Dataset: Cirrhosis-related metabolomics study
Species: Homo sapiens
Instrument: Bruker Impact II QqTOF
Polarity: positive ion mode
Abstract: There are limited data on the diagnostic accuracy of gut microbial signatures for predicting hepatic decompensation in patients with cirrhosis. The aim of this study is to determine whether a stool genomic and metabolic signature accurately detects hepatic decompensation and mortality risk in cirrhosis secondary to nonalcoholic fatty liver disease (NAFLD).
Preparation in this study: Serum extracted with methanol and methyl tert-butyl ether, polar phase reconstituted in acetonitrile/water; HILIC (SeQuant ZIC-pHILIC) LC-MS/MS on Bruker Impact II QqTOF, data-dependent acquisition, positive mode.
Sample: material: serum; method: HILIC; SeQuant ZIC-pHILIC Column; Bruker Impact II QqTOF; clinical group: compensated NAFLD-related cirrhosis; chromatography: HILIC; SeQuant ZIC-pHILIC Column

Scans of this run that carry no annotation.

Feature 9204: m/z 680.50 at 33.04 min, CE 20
- Less abundant (10-30%): 607.40, 665.47
- Abundant (30-100%): 663.46, 664.47

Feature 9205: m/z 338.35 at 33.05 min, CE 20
- Abundant (30-100%): 90.06, 338.35

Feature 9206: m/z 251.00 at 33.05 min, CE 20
- Abundant (30-100%): 196.97, 223.98, 241.99, 251.00

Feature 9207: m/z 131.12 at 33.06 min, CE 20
- Abundant (30-100%): 86.10

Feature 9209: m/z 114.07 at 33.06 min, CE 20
- Abundant (30-100%): 70.07, 114.07

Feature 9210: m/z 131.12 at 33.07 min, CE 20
- Abundant (30-100%): 86.10

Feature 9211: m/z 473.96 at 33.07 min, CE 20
- Abundant (30-100%): 464.97, 473.96

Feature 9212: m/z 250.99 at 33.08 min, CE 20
- Abundant (30-100%): 196.97, 223.98, 241.99, 250.99

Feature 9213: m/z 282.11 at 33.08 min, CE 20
- Abundant (30-100%): 73.03, 282.11

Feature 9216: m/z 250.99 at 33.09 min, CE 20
- Abundant (30-100%): 196.97, 223.98, 241.99, 250.99

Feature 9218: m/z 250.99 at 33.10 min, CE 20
- Abundant (30-100%): 196.97, 223.98, 241.99, 250.99

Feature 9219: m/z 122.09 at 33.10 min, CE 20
- Abundant (30-100%): 122.10

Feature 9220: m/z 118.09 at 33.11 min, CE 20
- Abundant (30-100%): 72.08

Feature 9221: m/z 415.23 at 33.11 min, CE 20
- Abundant (30-100%): 119.09

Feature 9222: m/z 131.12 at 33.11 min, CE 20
- Abundant (30-100%): 86.10

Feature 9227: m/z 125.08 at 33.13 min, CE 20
- Abundant (30-100%): 125.08

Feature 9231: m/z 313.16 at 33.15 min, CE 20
- Less abundant (10-30%): 311.21
- Abundant (30-100%): 91.06, 149.03

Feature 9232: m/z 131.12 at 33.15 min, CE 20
- Abundant (30-100%): 86.10

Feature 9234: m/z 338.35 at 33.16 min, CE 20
- Abundant (30-100%): 90.06, 338.35

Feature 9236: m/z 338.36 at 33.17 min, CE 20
- Abundant (30-100%): 90.06, 338.35

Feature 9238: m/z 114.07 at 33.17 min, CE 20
- Abundant (30-100%): 70.07, 114.07

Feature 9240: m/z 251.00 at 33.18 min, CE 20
- Abundant (30-100%): 196.97, 223.98, 241.99, 250.99

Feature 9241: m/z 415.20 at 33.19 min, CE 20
- Abundant (30-100%): 119.09

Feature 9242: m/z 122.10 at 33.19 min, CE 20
- Abundant (30-100%): 122.10

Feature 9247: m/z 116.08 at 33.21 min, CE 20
- Abundant (30-100%): 70.07, 72.08

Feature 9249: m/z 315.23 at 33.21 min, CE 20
- Abundant (30-100%): 91.06, 149.03, 315.24

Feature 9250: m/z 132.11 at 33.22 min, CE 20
- Less abundant (10-30%): 89.07
- Abundant (30-100%): 86.10

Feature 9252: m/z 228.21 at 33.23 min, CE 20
- Abundant (30-100%): 67.06, 81.07, 95.09, 109.11

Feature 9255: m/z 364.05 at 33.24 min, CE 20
- Abundant (30-100%): 114.07

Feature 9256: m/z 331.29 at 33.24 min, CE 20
- Abundant (30-100%): 91.06, 149.03

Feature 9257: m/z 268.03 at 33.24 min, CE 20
- Less abundant (10-30%): 196.97, 251.99
- Abundant (30-100%): 223.98, 241.99, 250.99

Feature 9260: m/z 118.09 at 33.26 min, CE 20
- Abundant (30-100%): 72.08

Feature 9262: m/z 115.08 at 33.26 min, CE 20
- Abundant (30-100%): 70.07, 72.08

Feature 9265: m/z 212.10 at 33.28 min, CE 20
- Abundant (30-100%): 212.10

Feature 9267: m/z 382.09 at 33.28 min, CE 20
- Abundant (30-100%): 132.11

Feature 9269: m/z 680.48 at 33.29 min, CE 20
- Low abundance (0-10%): 608.40
- Less abundant (10-30%): 607.40, 665.47
- Abundant (30-100%): 663.46, 664.47

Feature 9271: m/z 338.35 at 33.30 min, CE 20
- Abundant (30-100%): 90.06, 338.35

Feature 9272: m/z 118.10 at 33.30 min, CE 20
- Abundant (30-100%): 72.08

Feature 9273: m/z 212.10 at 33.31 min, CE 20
- Abundant (30-100%): 212.10

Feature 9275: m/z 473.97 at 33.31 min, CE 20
- Abundant (30-100%): 464.97, 473.96

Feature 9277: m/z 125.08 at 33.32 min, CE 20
- Abundant (30-100%): 84.05, 125.08

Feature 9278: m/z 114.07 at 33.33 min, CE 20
- Abundant (30-100%): 70.07, 114.07

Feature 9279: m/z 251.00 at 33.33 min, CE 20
- Abundant (30-100%): 196.97, 223.98, 241.99, 251.00

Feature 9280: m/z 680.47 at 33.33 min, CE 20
- Less abundant (10-30%): 607.40, 608.41, 665.47
- Abundant (30-100%): 663.46, 664.47

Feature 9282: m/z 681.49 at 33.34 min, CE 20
- Less abundant (10-30%): 607.40, 665.47
- Abundant (30-100%): 663.46, 664.47

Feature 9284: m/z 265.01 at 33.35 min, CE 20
- Less abundant (10-30%): 196.97
- Abundant (30-100%): 223.98, 241.99, 250.99, 251.99

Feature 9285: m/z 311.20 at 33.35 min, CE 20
- Less abundant (10-30%): 149.03
- Abundant (30-100%): 91.06, 311.21

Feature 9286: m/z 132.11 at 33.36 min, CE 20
- Abundant (30-100%): 86.10

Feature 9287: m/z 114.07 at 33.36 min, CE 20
- Abundant (30-100%): 70.07, 114.07

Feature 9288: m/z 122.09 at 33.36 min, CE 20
- Abundant (30-100%): 122.10

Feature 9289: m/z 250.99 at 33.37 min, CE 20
- Abundant (30-100%): 196.97, 223.98, 241.99, 250.99
